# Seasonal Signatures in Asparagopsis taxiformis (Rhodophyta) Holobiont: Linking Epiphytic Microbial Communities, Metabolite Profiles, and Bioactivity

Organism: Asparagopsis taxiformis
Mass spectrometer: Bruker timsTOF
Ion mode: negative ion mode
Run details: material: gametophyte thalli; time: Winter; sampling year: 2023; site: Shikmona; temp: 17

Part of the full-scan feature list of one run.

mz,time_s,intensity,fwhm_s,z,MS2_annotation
117.0046,38,2.8e3,8,-,
200.8384,40,1.0e4,16,-,
142.9172,42,3.1e3,15,-,
140.9193,43,3.6e3,11,-,
168.9467,44,7.2e3,17,-,
170.9437,44,4.2e3,17,-,
141.0170,137,6.4e3,244,-,
394.8514,240,4.4e3,205,-,
288.8875,240,3.7e3,153,-,
420.1883,257,3.7e3,7,-,
194.9061,263,6.3e3,255,-,
222.9152,278,7.3e3,265,-,
328.8800,286,5.0e3,216,-,
242.1766,286,4.7e3,11,-,
127.0038,290,1.1e4,9,-,
181.1346,303,1.4e5,9,1,
240.0789,314,4.2e3,30,-,
221.0672,317,4.9e3,30,-,
261.0599,320,4.1e3,30,-,
448.6444,322,1.7e4,8,-,
450.6423,322,1.5e4,7,-,
446.6468,322,1.1e4,7,-,
452.6402,322,5.8e3,7,-,
239.0779,323,2.4e4,33,-,
418.2001,326,1.2e5,9,1,
440.1822,326,7.4e3,9,1,
480.1747,326,3.1e3,7,-,
157.1236,327,8.6e3,9,-,
309.1713,327,4.0e3,13,-,
293.1765,329,1.3e5,6,1,C17H25O4-
236.1058,329,4.2e4,7,1,
221.1547,329,2.6e4,7,1,
220.1471,329,1.1e4,7,-,
315.1585,329,7.6e3,7,-,
355.1510,329,3.8e3,7,-,
461.1146,329,3.4e3,6,-,
277.1811,334,5.2e3,7,-,
540.5805,337,1.1e4,21,-,
538.5826,337,7.4e3,23,-,
492.5943,339,5.4e4,7,1,
490.5964,339,2.6e4,7,-,
496.5901,339,2.5e4,7,-,
240.8332,339,2.2e4,7,-,
238.8355,339,1.0e4,7,-,
242.8311,339,8.9e3,8,-,
542.5789,339,7.4e3,21,-,
488.5988,339,5.6e3,7,-,
498.5887,339,4.3e3,8,-,
140.9783,345,4.1e3,137,-,
100.9858,352,4.6e3,69,-,
171.1392,362,3.6e3,7,-,
144.9756,362,3.3e3,67,-,
206.9501,365,1.2e4,146,-,
400.8683,365,1.0e4,68,-,
312.9145,365,6.2e3,134,-,
209.1547,368,3.5e3,11,-,
211.1707,368,2.9e3,6,-,
277.1812,369,2.3e5,7,1,
299.1636,369,3.4e3,7,-,
572.5031,373,6.0e4,6,1,
570.5051,373,4.5e4,6,-,
318.7437,373,2.8e4,6,-,
320.7418,373,2.5e4,6,-,
568.5069,373,1.7e4,6,-,
576.4992,373,1.6e4,6,-,
316.7458,373,1.1e4,6,-,
322.7396,373,9.0e3,6,-,
250.7540,373,4.7e3,6,-,
252.7520,373,3.9e3,6,-,
566.5085,373,3.2e3,6,-,
578.4962,373,3.0e3,5,-,
206.1553,374,5.8e3,8,-,
235.1218,377,3.2e4,6,1,
221.1548,377,1.9e4,6,1,
292.1921,377,1.3e4,6,-,C17H26NO3-
352.2126,377,4.0e3,6,-,
440.8608,380,4.2e3,68,-,
239.0599,380,3.0e3,6,-,
122.9676,381,8.3e3,150,-,
223.0287,381,6.5e3,6,-,
259.1918,382,1.3e4,35,1,
204.9135,382,3.4e3,133,-,
350.8707,382,3.3e3,96,-,
188.9395,383,2.2e4,151,-,
294.9042,383,1.0e4,136,-,
506.8326,384,3.1e3,65,-,
162.9602,386,3.6e3,136,-,
230.0825,386,2.9e3,5,-,
228.9321,387,1.5e4,138,-,
310.8782,387,2.9e3,75,-,
334.8967,388,1.3e4,69,-,
250.0876,388,3.3e3,7,-,
416.8423,388,3.2e3,68,-,
527.2537,397,1.2e4,7,1,
445.1868,399,7.7e4,7,1,
771.3383,399,2.2e4,8,1,
265.1084,399,2.0e4,9,1,
145.0507,399,1.2e4,8,-,
425.1581,399,1.1e4,7,1,
385.1656,399,6.3e3,13,1,
